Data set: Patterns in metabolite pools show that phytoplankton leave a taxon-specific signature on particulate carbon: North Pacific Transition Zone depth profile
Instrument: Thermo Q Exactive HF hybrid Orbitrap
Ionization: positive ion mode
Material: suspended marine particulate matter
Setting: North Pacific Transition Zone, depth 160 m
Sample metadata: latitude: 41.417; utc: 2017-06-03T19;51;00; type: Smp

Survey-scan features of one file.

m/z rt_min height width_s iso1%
231.116 0.10 8.3e5 3 -
74.061 0.10 7.5e5 6 -
212.074 0.10 2.8e5 3 -
84.081 0.12 2.6e7 4 6
84.056 0.12 9.0e6 4 -
124.087 0.12 7.4e6 3 -
179.093 0.12 6.3e6 3 -
85.040 0.12 4.3e6 4 -
99.056 0.12 3.0e6 5 -
126.066 0.12 2.8e6 4 5
98.072 0.12 2.4e6 3 -
80.050 0.12 1.6e6 5 -
112.051 0.12 1.3e6 6 -
71.061 0.12 1.1e6 4 -
113.071 0.12 1.1e6 4 -
81.045 0.12 1.0e6 4 -
68.050 0.12 1.0e6 5 -
82.066 0.12 8.6e5 4 -
60.045 0.12 6.0e5 5 -
140.082 0.12 5.2e5 4 -
96.056 0.12 4.0e5 5 -
72.045 0.12 3.5e5 5 -
74.097 0.13 4.6e7 3 -
102.128 0.13 1.1e7 5 -
88.076 0.13 2.3e6 4 5
111.092 0.13 2.0e6 5 -
113.108 0.13 1.8e6 4 -
72.081 0.13 1.2e6 5 -
100.112 0.13 7.3e5 4 -
116.107 0.13 4.0e5 4 -
87.092 0.13 3.4e5 3 -
98.097 0.13 3.0e5 6 -
296.045 0.15 1.2e7 12 4
341.103 0.15 2.3e6 7 7
428.275 0.15 1.4e6 12 22
257.153 0.15 1.2e6 6 10
168.069 0.15 8.6e5 6 7
284.197 0.15 6.3e5 9 -
194.085 0.15 5.5e5 13 -
149.013 0.15 4.3e5 9 -
383.399 0.15 2.8e5 5 -
269.035 0.16 9.6e5 13 -
70.066 0.23 3.1e5 31 -
94.066 0.29 8.3e5 20 8
64.016 0.38 2.5e5 102 -
234.077 0.82 1.4e6 397 -
445.166 0.84 5.1e5 124 -
125.082 1.19 5.9e5 130 -
61.040 1.34 9.4e5 73 -
276.196 1.51 2.6e5 563 -
324.846 1.52 3.8e5 118 -
288.290 1.71 5.4e5 11 19
217.107 1.72 6.9e5 5 8
391.285 1.72 4.1e5 7 24
234.134 1.72 2.9e5 5 -
272.169 1.77 2.5e5 7 20
375.290 1.84 2.9e5 8 23
99.092 1.86 4.4e5 5 -
388.254 1.92 4.2e5 6 20
190.032 1.92 4.2e5 5 -
135.102 1.92 2.5e5 6 -
207.059 1.92 2.4e5 5 -
344.228 1.95 6.5e5 6 15
300.202 2.00 6.0e5 6 12
283.175 2.00 2.5e5 6 -
146.063 2.01 1.7e6 5 7
226.180 2.01 3.1e5 6 14
244.191 2.01 2.9e5 6 -
134.063 2.06 3.2e5 6 -
239.149 2.07 8.0e5 5 11
256.175 2.07 4.3e5 5 -
385.110 2.12 4.0e5 6 13
114.092 2.16 1.7e6 6 6
186.112 2.16 1.6e6 5 10
226.144 2.16 7.3e5 7 14
322.847 2.16 3.0e5 113 -
195.123 2.18 2.7e6 5 11
212.149 2.18 5.8e5 5 -
183.102 2.21 1.9e6 11 10
118.065 2.21 4.1e5 65 -
123.081 2.21 2.7e5 14 -
165.091 2.22 1.3e6 13 -
119.086 2.22 8.4e5 13 12
91.055 2.22 6.6e5 15 -
137.096 2.22 5.0e5 13 13
181.026 2.24 8.1e5 5 -
198.053 2.24 4.1e5 5 -
222.053 2.24 2.9e5 5 -
202.180 2.25 1.0e6 8 12
218.139 2.27 7.2e5 11 -
147.080 2.27 5.2e5 14 10
239.175 2.28 3.4e5 5 13
210.160 2.28 3.4e5 5 -
182.118 2.30 7.0e6 14 11
151.096 2.30 4.1e6 4 6
168.123 2.30 2.6e6 4 6
132.102 2.30 2.0e6 4 6
282.170 2.30 4.7e5 6 -
166.097 2.30 4.1e5 133 -
130.086 2.30 3.8e5 5 -
164.107 2.30 3.0e5 16 -
187.144 2.30 2.5e5 5 -
201.112 2.30 2.4e5 5 -
124.087 2.31 7.1e6 5 6
125.082 2.31 2.1e6 4 5
200.128 2.31 1.9e6 21 11
153.074 2.31 1.8e6 5 7
239.139 2.31 1.1e6 5 12
100.076 2.31 9.3e5 5 -
165.113 2.31 8.4e5 5 8
97.076 2.31 8.4e5 8 5
185.100 2.31 7.4e5 6 -
247.167 2.31 6.9e5 4 -
315.301 2.31 2.7e5 6 22
163.098 2.31 2.6e5 6 -
211.144 2.31 2.6e5 4 -
167.093 2.31 2.4e5 7 -
98.072 2.33 1.1e6 5 -
111.056 2.33 5.5e5 179 -
101.071 2.34 2.4e6 10 4
61.040 2.36 9.1e5 73 -
110.072 2.36 7.3e5 46 -
124.041 2.36 3.2e5 33 -
284.149 2.37 9.4e5 13 17
128.082 2.39 2.7e5 143 -
125.071 2.40 1.6e6 22 -
119.086 2.40 3.5e5 11 -
100.076 2.71 7.0e5 46 7
400.244 2.81 5.5e5 440 -
168.096 2.92 2.5e5 22 -
101.071 3.01 1.4e6 264 -
383.218 3.03 4.6e5 442 -
92.037 3.27 3.7e5 453 -
284.149 3.30 3.7e5 25 15
237.911 3.36 1.1e6 54 6
144.982 3.38 1.2e7 196 5
353.936 3.38 2.4e6 103 4
233.915 3.39 5.4e6 54 6
322.847 3.39 6.2e5 17 7
324.846 3.41 8.0e5 20 8
125.082 3.41 5.4e5 16 -
442.869 3.41 2.9e5 56 -
171.084 3.70 1.1e7 6 8
111.092 3.70 4.5e5 20 7
170.100 3.70 3.0e5 9 -
153.074 3.71 6.2e6 6 8
150.112 3.71 7.7e5 8 7
172.091 3.74 4.9e5 5 10
154.080 3.74 3.9e5 6 -
61.040 3.77 1.1e6 165 -
338.342 3.77 4.5e5 383 -
282.279 3.77 3.5e5 383 -
121.040 3.77 2.6e5 29 -
181.127 3.83 2.6e5 13 -
125.082 3.93 5.6e5 58 -
270.134 4.32 3.1e5 39 -
188.958 4.38 3.5e5 287 -
273.089 4.58 4.2e5 22 12
268.104 4.58 4.1e5 23 12
265.003 4.60 6.6e5 341 -
312.040 4.61 1.2e6 355 -
292.014 4.69 4.6e5 386 -
136.062 4.80 2.5e6 16 -
250.988 4.84 5.9e6 483 2
268.014 4.84 6.8e5 483 -
190.957 4.90 3.4e5 292 -
125.082 4.95 5.9e5 47 -
83.061 5.22 1.1e7 643 5
444.270 5.28 4.1e5 257 -
130.967 5.28 2.5e5 19 -
165.008 5.31 3.7e5 28 -
144.982 5.33 2.3e7 27 4
233.915 5.33 1.7e7 15 5
353.936 5.33 3.6e6 71 -
237.911 5.33 3.3e6 15 5
355.934 5.33 1.6e6 71 5
442.869 5.33 6.4e5 20 -
411.780 5.33 6.2e5 9 -
444.867 5.33 5.2e5 21 -
192.888 5.33 5.0e5 17 -
194.886 5.33 4.7e5 15 -
219.899 5.33 3.5e5 17 -
328.842 5.33 3.4e5 12 -
221.897 5.33 2.9e5 18 -
324.846 5.34 5.4e6 13 6
322.847 5.34 4.1e6 13 6
413.778 5.34 1.1e6 11 7
90.092 5.36 8.7e5 210 -
103.956 5.36 4.1e5 24 -
154.053 5.39 5.6e5 15 -
116.144 5.51 2.4e6 604 -
94.066 5.53 2.6e5 27 -
138.055 5.59 2.2e7 21 8
181.102 5.62 6.8e5 27 9
118.123 5.70 3.5e5 28 -
61.040 5.83 1.1e6 123 -
166.086 5.83 8.5e5 27 -
120.081 5.83 6.3e5 26 -
137.046 6.05 5.8e5 37 6
84.064 6.06 4.6e5 53 -
130.159 6.14 4.7e5 368 -
125.071 6.35 9.2e5 412 -
125.082 6.40 6.3e5 222 -
130.159 6.50 4.5e5 222 -
84.064 6.52 4.7e5 142 -
110.072 6.58 5.2e5 69 -
112.051 6.64 3.3e6 18 5
228.098 6.64 5.3e5 17 -
144.102 6.71 1.4e6 23 8
137.046 6.71 9.8e5 24 6
238.107 6.73 2.7e5 25 17
76.076 6.88 6.9e7 21 3
151.144 6.89 3.6e6 14 6
184.064 6.89 5.7e5 14 7
326.056 6.89 2.5e5 21 -
401.125 6.91 5.5e5 15 12
77.073 6.91 2.8e5 20 -
132.102 6.95 2.7e6 35 -
423.183 6.95 5.8e5 345 -
429.005 6.95 2.9e5 21 -
95.061 7.01 9.0e6 238 5
98.072 7.01 1.0e6 4 -
109.076 7.01 5.8e5 503 -
138.055 7.01 5.8e5 4 -
168.069 7.01 4.2e5 4 -
136.087 7.01 3.4e5 329 -
122.071 7.01 2.4e5 55 -
63.064 7.03 2.7e5 412 -
157.097 7.04 7.6e5 20 -
88.076 7.06 4.7e5 181 -
106.087 7.14 7.4e5 22 -
112.087 7.17 4.3e6 225 6
126.066 7.17 1.6e6 233 -
98.072 7.17 7.2e5 38 -
111.056 7.17 5.3e5 72 -
126.103 7.17 3.7e5 134 -
152.071 7.20 6.7e5 18 17
104.071 7.30 1.2e6 431 -
151.035 7.32 2.6e5 34 -
179.005 7.33 1.3e6 17 6
131.118 7.35 2.7e5 513 -
186.124 7.36 1.6e6 120 -
86.097 7.41 4.1e5 20 -
119.083 7.42 1.1e6 17 -
444.867 7.42 2.5e5 50 -
133.099 7.44 8.9e5 17 -
118.086 7.45 3.0e8 18 6
141.066 7.45 1.9e6 15 -
87.092 7.47 1.0e6 4 -
61.040 7.47 9.0e5 7 -
90.092 7.47 8.0e5 171 6
118.418 7.50 3.0e5 16 -
204.123 7.51 4.3e5 19 -
120.093 7.51 4.2e5 17 17
117.756 7.51 3.1e5 18 -
87.094 7.51 2.7e5 17 -
442.869 7.51 2.7e5 68 -
136.051 7.53 4.4e5 20 -
150.058 7.53 3.9e5 13 -
153.077 7.54 1.9e6 22 5
273.148 7.54 9.0e5 161 -
157.097 7.63 2.8e5 20 -
152.057 7.65 2.5e5 15 -
84.081 7.72 1.0e6 103 -
139.143 7.75 3.4e5 17 -
94.546 7.80 2.4e5 10 -
92.037 7.82 3.0e5 185 -
139.143 7.85 5.1e5 10 -
101.071 7.86 1.6e6 56 5
87.092 7.86 1.4e6 4 -
98.072 7.86 8.8e5 7 -
99.056 7.86 8.7e5 110 -
168.069 7.86 6.6e5 4 -
126.103 7.86 5.7e5 18 -
102.067 7.86 5.3e5 4 -
117.066 7.86 4.5e5 4 -
128.082 7.86 3.7e5 294 -
214.099 7.86 3.7e5 233 14
103.087 7.86 3.5e5 4 -
73.077 7.86 3.3e5 5 -
89.071 7.86 3.1e5 4 -
63.064 7.86 2.8e5 81 -
75.056 7.86 2.6e5 4 -
275.091 7.92 8.0e5 108 -
61.040 7.95 1.2e6 25 -
137.046 7.97 4.8e5 21 -
213.098 8.00 3.6e6 240 -
138.055 8.01 2.7e7 14 8
95.044 8.01 2.8e5 83 -
94.546 8.03 2.4e5 15 -
62.061 8.10 1.0e7 543 -
212.095 8.12 4.9e7 249 -
61.040 8.12 1.4e6 111 -
111.056 8.13 4.2e5 15 -
112.051 8.18 7.0e5 14 4
175.108 8.18 4.5e5 15 11
244.093 8.19 3.6e5 12 11
333.169 8.22 3.2e5 12 12
122.081 8.25 3.3e6 12 4
94.546 8.27 2.7e5 14 -
143.082 8.31 1.3e6 16 7
132.102 8.31 4.3e5 13 -
170.118 8.39 4.2e5 17 -
172.116 8.40 4.3e5 195 -
162.112 8.42 1.7e6 16 7
129.102 8.42 3.8e5 97 -
152.057 8.43 5.7e6 11 6
104.071 8.43 1.5e6 123 -
171.113 8.45 5.0e6 197 -
106.087 8.45 7.7e5 14 5
111.056 8.45 4.0e5 72 -
148.097 8.49 7.2e5 33 7
146.118 8.52 3.2e5 15 -
121.032 8.57 1.9e6 15 -
72.081 8.57 2.7e5 26 -
236.149 8.58 4.6e5 18 11
118.065 8.58 2.5e5 178 -
80.132 8.62 2.4e5 21 -
126.137 8.66 8.0e5 24 -
180.102 8.68 2.3e6 14 10
160.097 8.68 1.2e6 15 8
166.086 8.68 8.1e5 10 9
84.064 8.71 3.7e5 18 -
143.082 8.74 2.6e6 26 6
312.888 8.87 2.7e5 21 -
605.744 8.87 2.4e5 19 -
184.956 8.89 4.2e5 36 11
114.987 8.89 3.7e5 20 -
341.831 8.89 3.1e5 25 18
310.890 8.89 2.5e5 19 -
285.904 8.90 7.4e5 25 12
281.909 8.90 5.5e5 27 -
397.757 8.90 3.9e5 22 -
116.985 8.90 3.9e5 20 -
339.833 8.90 3.0e5 25 -
399.755 8.90 2.9e5 23 -
395.759 8.90 2.6e5 21 -
225.982 8.96 3.7e6 36 12
283.906 8.96 1.1e6 27 -
229.978 8.96 5.0e5 36 9
122.108 9.01 3.8e5 4 -
155.081 9.04 3.2e7 16 8
84.064 9.04 3.9e5 8 -
116.071 9.10 5.6e6 16 6
70.066 9.12 5.0e5 16 -
77.110 9.12 3.8e5 15 -
121.102 9.12 3.5e5 14 -
123.115 9.13 5.6e6 15 5
122.108 9.13 1.4e6 15 -
158.118 9.15 5.8e5 16 11
87.092 9.16 1.5e6 4 -
111.092 9.16 9.1e5 4 -
126.103 9.16 8.8e5 4 -
138.055 9.16 8.2e5 4 -
97.076 9.16 6.9e5 8 5
129.102 9.16 6.0e5 71 -
213.123 9.16 4.9e5 240 -
113.108 9.16 2.9e5 5 -
103.087 9.16 2.8e5 4 -
180.102 9.16 2.8e5 4 -
222.112 9.21 2.7e5 106 -
237.911 9.22 4.1e5 12 -
151.035 9.24 1.5e6 49 4
192.062 9.24 6.5e5 48 -
144.982 9.25 1.1e7 18 4
233.915 9.25 2.1e6 14 6
353.936 9.27 2.0e6 16 4
275.091 9.27 7.7e5 34 -
165.071 9.27 5.5e5 83 -
313.000 9.27 5.0e5 28 28
225.021 9.28 3.7e5 29 -
123.040 9.30 1.7e7 63 4
124.041 9.30 2.2e6 59 -
181.031 9.30 1.8e6 29 -
82.014 9.30 4.3e5 62 -
165.067 9.31 2.4e6 58 10
139.018 9.31 1.1e6 50 -
152.071 9.31 5.3e5 18 13
183.028 9.31 5.1e5 25 -
164.067 9.33 2.3e7 57 -
166.064 9.33 3.4e6 62 7
141.051 9.33 2.7e6 63 -
194.118 9.33 6.1e5 166 15
199.041 9.33 5.0e5 28 -
97.992 9.33 3.2e5 37 -
231.134 9.33 3.1e5 156 -
144.102 9.34 3.5e5 37 10
239.021 9.34 2.6e5 26 -
180.044 9.36 2.9e5 43 -
99.056 9.37 4.8e5 51 -
143.048 9.37 3.8e5 51 -
142.052 9.37 3.4e5 55 -
312.040 9.40 5.9e5 26 6
166.046 9.42 1.1e6 88 12
179.054 9.43 3.0e5 57 -
139.050 9.46 3.4e5 12 -
116.071 9.48 1.7e6 8 5
132.102 9.54 2.8e7 24 6
242.021 9.55 2.7e5 56 -
190.144 9.60 2.6e5 9 -
